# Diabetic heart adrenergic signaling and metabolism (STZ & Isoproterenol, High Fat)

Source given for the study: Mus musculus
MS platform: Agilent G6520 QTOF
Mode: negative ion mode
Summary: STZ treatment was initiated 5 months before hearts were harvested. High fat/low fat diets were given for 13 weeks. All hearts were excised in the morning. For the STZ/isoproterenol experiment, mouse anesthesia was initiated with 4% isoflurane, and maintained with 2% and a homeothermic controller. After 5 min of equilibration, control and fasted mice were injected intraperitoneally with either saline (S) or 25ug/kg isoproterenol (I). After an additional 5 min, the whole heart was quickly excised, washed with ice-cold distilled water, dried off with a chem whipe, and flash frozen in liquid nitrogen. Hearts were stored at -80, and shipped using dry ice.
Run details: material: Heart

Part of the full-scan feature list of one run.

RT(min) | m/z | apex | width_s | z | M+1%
0.22 | 233.002 | 1.5e3 | 8 | - | -
0.46 | 176.899 | 1.3e3 | 24 | - | -
0.83 | 247.047 | 1.9e3 | 19 | - | -
0.85 | 233.043 | 1.3e3 | 61 | - | -
0.96 | 247.050 | 1.3e3 | 10 | - | -
1.01 | 289.062 | 1.3e3 | 15 | - | -
1.06 | 247.045 | 1.4e3 | 6 | - | -
1.16 | 247.049 | 1.5e3 | 11 | - | -
1.18 | 289.059 | 1.3e3 | 17 | - | -
1.24 | 285.098 | 1.5e3 | 11 | - | -
1.33 | 247.044 | 1.3e3 | 9 | - | -
1.46 | 289.057 | 1.3e3 | 5 | - | -
1.51 | 285.100 | 1.5e3 | 69 | - | -
1.58 | 599.530 | 1.6e3 | 46 | 1 | 51
1.63 | 122.968 | 5.4e3 | 15 | - | -
1.63 | 233.046 | 1.8e3 | 11 | - | -
1.63 | 502.252 | 1.7e3 | 9 | - | -
1.63 | 233.001 | 1.5e3 | 91 | - | -
1.64 | 276.051 | 1.8e3 | 11 | - | -
1.66 | 325.024 | 4.3e3 | 12 | 1 | 19
1.66 | 470.255 | 2.1e3 | 14 | - | -
1.66 | 503.269 | 1.7e3 | 12 | - | -
1.66 | 447.267 | 1.6e3 | 8 | - | -
1.66 | 486.246 | 1.3e3 | 13 | - | -
1.68 | 345.091 | 5.7e3 | 10 | 1 | 24
1.68 | 274.053 | 3.9e3 | 11 | - | -
1.68 | 487.281 | 2.6e3 | 9 | - | -
1.68 | 388.134 | 2.6e3 | 11 | - | -
1.68 | 339.035 | 1.9e3 | 11 | 1 | 29
1.68 | 317.098 | 1.7e3 | 11 | - | -
1.68 | 461.272 | 1.5e3 | 10 | - | -
1.68 | 486.251 | 1.4e3 | 7 | - | -
1.68 | 402.140 | 1.4e3 | 11 | - | -
1.69 | 247.043 | 5.5e3 | 14 | 1 | 15
1.69 | 329.096 | 1.6e3 | 10 | - | -
1.69 | 389.126 | 1.6e3 | 10 | - | -
1.69 | 432.265 | 1.4e3 | 9 | - | -
1.71 | 246.900 | 1.7e3 | 10 | - | -
1.72 | 141.018 | 4.1e3 | 13 | - | -
1.74 | 188.940 | 3.5e3 | 13 | - | -
1.76 | 116.967 | 2.3e3 | 16 | - | -
1.76 | 286.911 | 1.9e3 | 16 | - | -
1.76 | 407.277 | 1.3e3 | 14 | - | -
1.77 | 965.998 | 2.0e3 | 10 | 1 | 28
1.79 | 208.935 | 1.7e3 | 23 | - | -
1.81 | 232.925 | 4.4e3 | 18 | - | -
1.81 | 194.907 | 2.1e3 | 11 | - | -
1.81 | 489.271 | 1.6e3 | 21 | - | -
1.82 | 194.910 | 1.8e3 | 12 | - | -
1.82 | 529.254 | 1.3e3 | 19 | - | -
1.84 | 195.811 | 2.0e3 | 17 | - | -
1.84 | 197.809 | 1.9e3 | 31 | - | -
1.84 | 541.254 | 1.4e3 | 7 | - | -
1.84 | 416.270 | 1.3e3 | 20 | - | -
1.86 | 483.205 | 1.6e3 | 10 | - | -
1.87 | 543.235 | 2.1e3 | 16 | - | -
1.87 | 675.311 | 1.4e3 | 19 | - | -
1.87 | 525.250 | 1.3e3 | 13 | - | -
1.87 | 603.270 | 1.2e3 | 16 | - | -
1.89 | 617.269 | 2.1e3 | 21 | - | -
1.89 | 527.241 | 1.7e3 | 20 | 1 | 38
1.89 | 402.318 | 1.7e3 | 9 | - | -
1.89 | 497.226 | 1.5e3 | 12 | - | -
1.89 | 657.306 | 1.4e3 | 14 | - | -
1.89 | 559.253 | 1.4e3 | 31 | - | -
1.89 | 503.255 | 1.3e3 | 13 | - | -
1.89 | 555.254 | 1.3e3 | 10 | - | -
1.89 | 573.247 | 1.3e3 | 17 | - | -
1.89 | 463.228 | 1.3e3 | 9 | - | -
1.91 | 601.257 | 2.3e3 | 13 | - | -
1.91 | 243.178 | 2.0e3 | 16 | - | -
1.91 | 545.245 | 1.4e3 | 20 | - | -
1.91 | 515.257 | 1.3e3 | 15 | - | -
1.91 | 425.169 | 1.3e3 | 9 | - | -
1.92 | 557.242 | 1.6e3 | 19 | - | -
1.94 | 521.253 | 1.4e3 | 15 | - | -
1.94 | 539.250 | 1.3e3 | 25 | - | -
1.96 | 223.134 | 3.2e3 | 16 | - | -
1.96 | 581.959 | 2.6e3 | 16 | - | -
1.96 | 621.318 | 1.9e3 | 18 | - | -
1.96 | 615.276 | 1.5e3 | 27 | - | -
1.96 | 583.273 | 1.4e3 | 18 | - | -
1.96 | 447.233 | 1.3e3 | 8 | - | -
1.97 | 157.124 | 8.8e3 | 15 | - | -
1.97 | 541.244 | 1.7e3 | 15 | 1 | 43
1.97 | 623.323 | 1.3e3 | 12 | - | -
1.97 | 155.072 | 1.2e3 | 16 | - | -
1.99 | 242.176 | 1.2e4 | 16 | - | -
1.99 | 308.296 | 2.8e3 | 13 | - | -
1.99 | 585.330 | 2.7e3 | 15 | 1 | 43
1.99 | 613.274 | 1.3e3 | 7 | - | -
2.01 | 255.233 | 9.4e3 | 16 | 1 | 23
2.01 | 59.015 | 5.0e3 | 17 | - | -
2.01 | 373.187 | 1.3e3 | 11 | - | -
2.02 | 113.061 | 1.9e3 | 17 | - | -
2.02 | 443.146 | 1.7e3 | 9 | - | -
2.02 | 389.185 | 1.4e3 | 16 | - | -
2.02 | 657.298 | 1.3e3 | 12 | - | -
2.04 | 479.194 | 1.6e3 | 10 | - | -
2.06 | 996.011 | 2.1e4 | 17 | 1 | 25
2.06 | 123.012 | 3.7e3 | 18 | - | -
2.06 | 331.268 | 3.0e3 | 16 | 1 | 30
2.06 | 329.288 | 2.3e3 | 17 | 1 | 25
2.07 | 336.328 | 4.5e4 | 14 | 1 | 25
2.07 | 283.265 | 1.7e4 | 16 | 1 | 22
2.07 | 405.158 | 8.4e3 | 11 | 1 | 32
2.07 | 599.240 | 5.9e3 | 15 | 1 | 45
2.07 | 417.322 | 5.4e3 | 18 | - | -
2.07 | 727.994 | 4.2e3 | 17 | - | -
2.07 | 366.338 | 3.1e3 | 16 | - | -
2.07 | 793.314 | 2.7e3 | 13 | 1 | 70
2.07 | 389.295 | 2.7e3 | 16 | - | -
2.07 | 391.288 | 2.4e3 | 15 | 1 | 32
2.07 | 563.552 | 2.2e3 | 17 | - | -
2.07 | 345.283 | 1.9e3 | 14 | 1 | 29
2.07 | 405.302 | 1.5e3 | 14 | - | -
2.07 | 281.248 | 1.5e3 | 7 | - | -
2.09 | 401.327 | 6.3e3 | 5 | - | -
2.09 | 223.028 | 4.8e3 | 12 | 1 | 19
2.09 | 297.048 | 4.4e3 | 17 | 1 | 17
2.09 | 641.572 | 4.2e3 | 13 | 1 | 62
2.09 | 551.345 | 3.8e3 | 6 | 1 | 35
2.09 | 165.041 | 3.3e3 | 11 | - | -
2.09 | 239.061 | 3.1e3 | 11 | - | -
2.09 | 371.068 | 2.0e3 | 17 | - | -
2.09 | 313.082 | 1.9e3 | 11 | - | -
2.09 | 676.658 | 1.5e3 | 15 | - | -
2.09 | 359.122 | 1.4e3 | 10 | - | -
2.09 | 623.572 | 1.3e3 | 12 | - | -
2.09 | 150.886 | 1.3e3 | 6 | - | -
2.11 | 258.921 | 6.0e3 | 5 | - | -
2.11 | 108.997 | 5.7e3 | 22 | - | -
2.11 | 268.801 | 3.3e3 | 5 | - | -
2.11 | 92.929 | 2.5e3 | 5 | - | -
2.11 | 266.803 | 2.4e3 | 8 | - | -
2.11 | 403.320 | 2.0e3 | 9 | - | -
2.11 | 844.601 | 1.5e3 | 7 | - | -
2.11 | 94.925 | 1.4e3 | 5 | - | -
2.11 | 469.197 | 1.4e3 | 4 | - | -
2.11 | 152.884 | 1.3e3 | 9 | - | -
2.12 | 599.529 | 7.2e3 | 8 | 1 | 47
2.12 | 784.622 | 4.7e3 | 10 | 1 | 47
2.12 | 828.644 | 3.0e3 | 11 | 1 | 62
2.12 | 627.560 | 2.6e3 | 10 | 1 | 53
2.12 | 247.043 | 2.3e3 | 18 | - | -
2.12 | 509.362 | 2.2e3 | 6 | 1 | 45
2.12 | 136.934 | 2.0e3 | 5 | - | -
2.12 | 186.973 | 1.8e3 | 7 | - | -
2.14 | 587.321 | 5.8e3 | 9 | 1 | 58
2.14 | 1165.259 | 4.2e3 | 8 | 1 | 77
2.14 | 1164.260 | 3.4e3 | 10 | - | -
2.14 | 1163.262 | 2.7e3 | 9 | - | -
2.14 | 934.702 | 2.4e3 | 8 | 1 | 61
2.14 | 1017.224 | 2.0e3 | 11 | 1 | 84
2.14 | 403.316 | 1.8e3 | 10 | - | -
2.14 | 1015.224 | 1.8e3 | 8 | 1 | 82
2.14 | 810.636 | 1.4e3 | 10 | 1 | 64
2.14 | 854.664 | 1.4e3 | 8 | 1 | 50
2.16 | 393.278 | 8.3e3 | 12 | 1 | 30
2.16 | 753.561 | 3.4e3 | 16 | 1 | 47
2.16 | 404.311 | 2.6e3 | 12 | 1 | 35
2.16 | 752.579 | 2.1e3 | 6 | - | -
2.16 | 668.611 | 2.1e3 | 16 | 1 | 63
2.17 | 698.622 | 6.3e3 | 15 | - | -
2.17 | 670.606 | 4.6e3 | 16 | 1 | 45
2.17 | 1091.240 | 1.7e3 | 12 | 1 | 80
2.17 | 710.620 | 1.4e3 | 14 | - | -
2.19 | 402.315 | 5.8e3 | 11 | - | -
2.19 | 686.616 | 4.2e3 | 17 | 1 | 50
2.19 | 684.603 | 2.8e3 | 15 | - | -
2.19 | 737.343 | 1.6e3 | 16 | 1 | 72
2.21 | 712.637 | 1.7e4 | 15 | 1 | 48
2.21 | 679.546 | 1.6e4 | 15 | 1 | 45
2.21 | 681.532 | 4.7e3 | 15 | - | -
2.21 | 700.621 | 3.7e3 | 15 | - | -
2.21 | 711.578 | 2.4e3 | 13 | - | -
2.21 | 685.584 | 2.3e3 | 14 | - | -
2.21 | 701.613 | 2.2e3 | 14 | 1 | 47
2.21 | 682.564 | 1.9e3 | 10 | - | -
2.22 | 749.589 | 1.4e3 | 15 | 1 | 71
2.22 | 798.396 | 1.3e3 | 14 | 1 | 51
2.24 | 709.943 | 6.9e3 | 17 | - | -
2.24 | 751.573 | 3.6e3 | 16 | 1 | 59
2.24 | 672.603 | 1.9e3 | 15 | - | -
2.24 | 737.578 | 1.6e3 | 15 | - | -
2.26 | 677.550 | 2.7e4 | 15 | 1 | 54
2.26 | 959.973 | 5.4e3 | 16 | - | -
2.26 | 841.967 | 4.8e3 | 16 | 1 | 19
2.26 | 653.460 | 2.0e3 | 15 | 1 | 53
2.26 | 1010.002 | 1.6e3 | 17 | - | -
2.27 | 982.991 | 2.3e4 | 15 | 1 | 22
2.27 | 699.625 | 3.8e3 | 16 | - | -
2.27 | 1159.992 | 2.5e3 | 16 | 1 | 26
2.27 | 889.962 | 2.1e3 | 13 | - | -
2.27 | 1122.020 | 1.7e3 | 18 | 1 | 39
2.27 | 755.544 | 1.6e3 | 15 | - | -
2.29 | 955.974 | 5.9e5 | 16 | 1 | 19
2.29 | 1017.960 | 2.8e3 | 16 | 1 | 32
2.29 | 691.978 | 1.5e3 | 16 | 1 | 33
2.29 | 755.552 | 1.4e3 | 15 | - | -
2.31 | 991.952 | 2.9e3 | 16 | - | -
2.31 | 711.940 | 2.5e3 | 16 | - | -
2.31 | 1112.987 | 2.2e3 | 17 | - | -
2.31 | 102.976 | 2.2e3 | 12 | - | -
2.31 | 387.144 | 1.4e3 | 17 | - | -
2.31 | 938.990 | 1.3e3 | 18 | - | -
2.31 | 615.898 | 1.3e3 | 11 | - | -
2.31 | 114.934 | 1.2e3 | 15 | - | -
2.32 | 441.133 | 4.2e4 | 10 | 1 | 28
2.32 | 119.036 | 1.9e4 | 24 | 1 | 9
2.32 | 116.929 | 1.8e4 | 15 | - | -
2.32 | 635.213 | 5.1e3 | 12 | 1 | 50
2.32 | 321.075 | 3.7e3 | 6 | 1 | 22
2.32 | 501.212 | 2.0e3 | 17 | - | -
2.32 | 613.900 | 1.6e3 | 16 | - | -
2.32 | 395.095 | 1.6e3 | 8 | 1 | 35
2.34 | 134.895 | 2.0e4 | 17 | - | -
2.34 | 649.286 | 2.4e3 | 5 | 1 | 30
2.34 | 461.183 | 2.4e3 | 6 | - | -
2.34 | 575.248 | 2.3e3 | 8 | 1 | 29
2.34 | 117.929 | 2.2e3 | 15 | - | -
2.34 | 501.100 | 2.2e3 | 8 | 1 | 41
2.34 | 503.215 | 2.0e3 | 6 | - | -
2.34 | 561.253 | 1.6e3 | 8 | - | -
2.34 | 693.314 | 1.5e3 | 7 | - | -
2.34 | 631.279 | 1.4e3 | 7 | - | -
2.34 | 447.189 | 1.4e3 | 10 | - | -
2.34 | 617.284 | 1.4e3 | 5 | - | -
2.34 | 545.242 | 1.4e3 | 7 | - | -
2.34 | 559.252 | 1.3e3 | 4 | - | -
2.34 | 691.316 | 1.3e3 | 8 | - | -
2.35 | 367.244 | 2.0e4 | 5 | 1 | 27
2.35 | 136.892 | 7.5e3 | 18 | - | -
2.35 | 519.111 | 7.1e3 | 4 | 1 | 43
2.35 | 325.035 | 6.7e3 | 3 | - | -
2.35 | 258.921 | 5.6e3 | 5 | - | -
2.35 | 844.605 | 3.4e3 | 10 | 1 | 41
2.35 | 327.032 | 3.1e3 | 4 | - | -
2.35 | 505.213 | 2.9e3 | 4 | - | -
2.35 | 135.894 | 2.6e3 | 19 | - | -
2.35 | 591.246 | 2.4e3 | 4 | - | -
2.35 | 870.621 | 2.4e3 | 20 | 1 | 71
2.35 | 447.018 | 2.0e3 | 3 | - | -
2.35 | 593.252 | 1.9e3 | 6 | - | -
2.35 | 723.321 | 1.8e3 | 4 | - | -
2.35 | 92.929 | 1.8e3 | 5 | - | -
2.35 | 330.919 | 1.7e3 | 6 | - | -
2.35 | 595.268 | 1.7e3 | 6 | - | -
2.35 | 653.296 | 1.6e3 | 4 | - | -
2.35 | 459.188 | 1.6e3 | 6 | - | -
2.35 | 739.335 | 1.6e3 | 17 | - | -
2.35 | 521.220 | 1.5e3 | 8 | - | -
2.35 | 647.289 | 1.4e3 | 23 | - | -
2.35 | 609.263 | 1.4e3 | 7 | - | -
2.35 | 563.243 | 1.4e3 | 6 | - | -
2.35 | 868.605 | 1.3e3 | 6 | - | -
2.35 | 607.255 | 1.3e3 | 6 | - | -
2.35 | 721.317 | 1.3e3 | 6 | - | -
2.37 | 331.269 | 9.4e3 | 5 | 1 | 24
2.37 | 211.079 | 7.1e3 | 7 | 1 | 20
2.37 | 93.035 | 5.1e3 | 7 | - | -
2.37 | 465.129 | 3.0e3 | 7 | - | -
2.37 | 466.129 | 1.6e3 | 5 | - | -
2.39 | 391.289 | 1.3e4 | 5 | 1 | 27
2.39 | 59.015 | 6.1e3 | 5 | - | -
2.39 | 289.060 | 4.0e3 | 6 | - | -
2.39 | 271.101 | 3.7e3 | 4 | - | -
2.40 | 996.011 | 6.0e3 | 21 | 1 | 29
2.42 | 723.496 | 3.1e3 | 14 | - | -
2.42 | 647.470 | 1.4e3 | 7 | - | -
2.44 | 673.482 | 4.5e3 | 18 | 1 | 46
2.45 | 699.497 | 2.4e3 | 14 | 1 | 39
2.47 | 197.808 | 1.4e3 | 29 | - | -
2.54 | 794.951 | 1.3e3 | 21 | - | -
2.79 | 232.924 | 1.5e3 | 19 | - | -
2.82 | 116.962 | 1.6e3 | 151 | - | -
2.90 | 289.060 | 1.6e3 | 56 | - | -
2.99 | 421.227 | 7.5e4 | 9 | 1 | 24
3.00 | 473.283 | 1.5e3 | 9 | 1 | 38
3.12 | 207.070 | 7.7e3 | 446 | - | -
3.12 | 293.180 | 3.4e3 | 8 | 1 | 19
3.13 | 309.174 | 1.6e3 | 10 | - | -
3.17 | 248.974 | 1.4e3 | 67 | - | -
3.22 | 363.221 | 1.3e3 | 10 | - | -
3.23 | 265.148 | 6.4e3 | 8 | - | -
3.33 | 325.186 | 5.1e3 | 9 | 1 | 17
3.33 | 335.190 | 1.5e3 | 10 | - | -
3.38 | 311.169 | 4.8e3 | 11 | 1 | 21
3.40 | 233.002 | 1.2e3 | 62 | - | -
3.47 | 307.158 | 2.1e3 | 10 | 1 | 27
3.50 | 297.154 | 1.3e3 | 11 | 1 | 30
3.53 | 247.043 | 3.1e3 | 109 | - | -
3.66 | 209.070 | 1.3e3 | 26 | - | -
3.81 | 271.103 | 1.6e3 | 9 | 1 | 20
3.83 | 251.097 | 1.1e4 | 9 | 1 | 13
3.86 | 245.044 | 4.3e3 | 62 | - | -
3.88 | 289.060 | 1.5e3 | 34 | - | -
3.88 | 176.897 | 1.3e3 | 115 | - | -
3.90 | 209.068 | 1.4e3 | 32 | - | -
3.93 | 248.974 | 1.9e3 | 21 | - | -
4.08 | 271.101 | 1.7e3 | 121 | - | -
4.08 | 443.131 | 1.5e3 | 5 | - | -
4.10 | 281.250 | 1.3e3 | 16 | - | -
4.18 | 176.046 | 2.2e3 | 228 | - | -
4.23 | 269.249 | 3.7e3 | 13 | 1 | 23
4.25 | 283.265 | 1.2e5 | 14 | 1 | 20
4.26 | 255.234 | 8.2e4 | 12 | 1 | 18
4.28 | 297.246 | 2.7e3 | 16 | 1 | 24
4.28 | 257.925 | 1.3e3 | 145 | - | -
4.36 | 285.100 | 2.0e3 | 151 | - | -
4.41 | 241.218 | 2.6e3 | 15 | - | -
4.49 | 227.202 | 5.9e3 | 12 | 1 | 23
4.56 | 311.296 | 1.3e3 | 22 | - | -
4.64 | 176.897 | 1.4e3 | 70 | - | -
4.76 | 247.048 | 2.0e3 | 7 | 1 | 23
4.79 | 233.001 | 1.3e3 | 92 | - | -
4.83 | 199.170 | 3.1e3 | 12 | 1 | 17
4.91 | 285.099 | 1.4e3 | 15 | - | -
4.99 | 208.935 | 1.5e3 | 219 | - | -
5.11 | 248.973 | 1.3e3 | 62 | - | -
5.31 | 313.182 | 2.1e3 | 12 | 1 | 23
5.39 | 116.962 | 1.5e3 | 55 | - | -
5.47 | 171.139 | 1.9e3 | 13 | - | -
5.64 | 233.001 | 1.4e3 | 30 | - | -
5.84 | 285.102 | 1.5e3 | 9 | - | -
5.87 | 673.481 | 1.8e3 | 221 | - | -
5.89 | 289.059 | 1.3e3 | 41 | 1 | 32
5.90 | 157.124 | 7.6e3 | 15 | 1 | 13
5.97 | 442.135 | 1.3e3 | 107 | - | -
6.15 | 289.057 | 1.4e3 | 5 | - | -
6.28 | 208.071 | 1.3e3 | 182 | - | -
6.33 | 232.925 | 1.8e3 | 11 | - | -
6.33 | 211.079 | 1.8e3 | 51 | - | -
6.43 | 1112.985 | 1.3e3 | 354 | 1 | 36
6.53 | 143.108 | 5.4e3 | 14 | - | -
6.57 | 197.808 | 1.3e3 | 107 | - | -
6.62 | 247.045 | 1.9e3 | 47 | - | -
6.63 | 110.977 | 1.4e3 | 12 | - | -
6.72 | 443.136 | 1.3e3 | 11 | - | -
6.87 | 289.061 | 1.3e3 | 9 | - | -
7.06 | 443.133 | 1.7e3 | 135 | - | -
7.11 | 176.897 | 1.3e3 | 65 | - | -
7.21 | 271.099 | 1.3e3 | 9 | - | -
7.23 | 129.092 | 2.1e3 | 13 | - | -
7.40 | 271.101 | 1.4e3 | 79 | - | -
7.54 | 175.044 | 1.5e4 | 495 | - | -
7.59 | 248.974 | 1.3e3 | 164 | - | -
7.63 | 136.935 | 1.2e3 | 189 | - | -
7.64 | 289.060 | 1.4e3 | 75 | - | -
7.69 | 194.907 | 4.8e3 | 401 | - | -
7.69 | 247.046 | 2.0e3 | 73 | - | -
7.78 | 211.080 | 1.8e3 | 149 | - | -
7.83 | 115.077 | 4.0e3 | 10 | - | -
7.89 | 247.044 | 1.6e3 | 9 | - | -
7.99 | 285.100 | 1.6e3 | 200 | - | -
8.04 | 242.177 | 1.2e4 | 11 | 1 | 17
8.17 | 208.935 | 1.3e3 | 62 | - | -
8.32 | 247.047 | 2.0e3 | 50 | - | -
8.32 | 289.059 | 1.5e3 | 25 | - | -
8.39 | 271.100 | 1.4e3 | 35 | - | -
8.47 | 176.046 | 2.2e3 | 198 | - | -
8.51 | 285.100 | 1.5e3 | 54 | - | -
8.74 | 121.029 | 2.0e3 | 12 | - | -
8.76 | 233.002 | 1.7e3 | 159 | - | -
8.85 | 571.497 | 1.7e3 | 72 | - | -
8.97 | 247.044 | 2.0e3 | 13 | - | -
9.17 | 233.042 | 1.4e3 | 9 | - | -
9.32 | 405.158 | 2.1e3 | 96 | - | -
9.39 | 233.002 | 1.5e3 | 52 | - | -
9.45 | 246.899 | 1.8e3 | 52 | - | -
9.47 | 194.909 | 2.4e3 | 27 | - | -
9.48 | 233.044 | 1.4e3 | 89 | - | -
9.50 | 176.984 | 1.8e3 | 90 | - | -
9.50 | 256.855 | 1.3e3 | 13 | - | -
9.55 | 188.940 | 3.1e3 | 48 | - | -
9.62 | 122.968 | 4.5e3 | 72 | - | -
9.73 | 198.893 | 1.8e3 | 116 | - | -
9.82 | 258.849 | 1.3e3 | 81 | - | -
9.90 | 256.852 | 1.7e3 | 96 | - | -
9.92 | 141.017 | 4.9e3 | 165 | - | -
9.93 | 443.133 | 2.3e3 | 195 | - | -
10.00 | 195.811 | 1.7e3 | 50 | - | -
10.00 | 94.926 | 1.4e3 | 20 | - | -
10.02 | 92.929 | 2.1e3 | 31 | - | -
10.03 | 258.922 | 1.9e3 | 16 | - | -
10.03 | 286.912 | 1.7e3 | 9 | - | -
10.05 | 208.935 | 2.3e3 | 15 | - | -
10.05 | 249.038 | 1.6e3 | 46 | - | -
10.05 | 150.887 | 1.6e3 | 19 | - | -
10.13 | 442.137 | 1.9e3 | 110 | - | -
10.21 | 180.928 | 1.6e3 | 18 | - | -
10.23 | 188.940 | 2.6e3 | 65 | - | -
10.23 | 246.898 | 2.0e3 | 44 | - | -
10.43 | 233.001 | 1.3e3 | 59 | - | -
10.60 | 391.288 | 1.4e3 | 20 | - | -
10.61 | 180.927 | 1.4e3 | 24 | - | -
10.63 | 249.036 | 1.3e3 | 15 | - | -
10.65 | 200.890 | 1.3e3 | 47 | - | -
10.66 | 116.965 | 2.8e3 | 173 | - | -
10.68 | 635.209 | 1.6e3 | 226 | 1 | 63
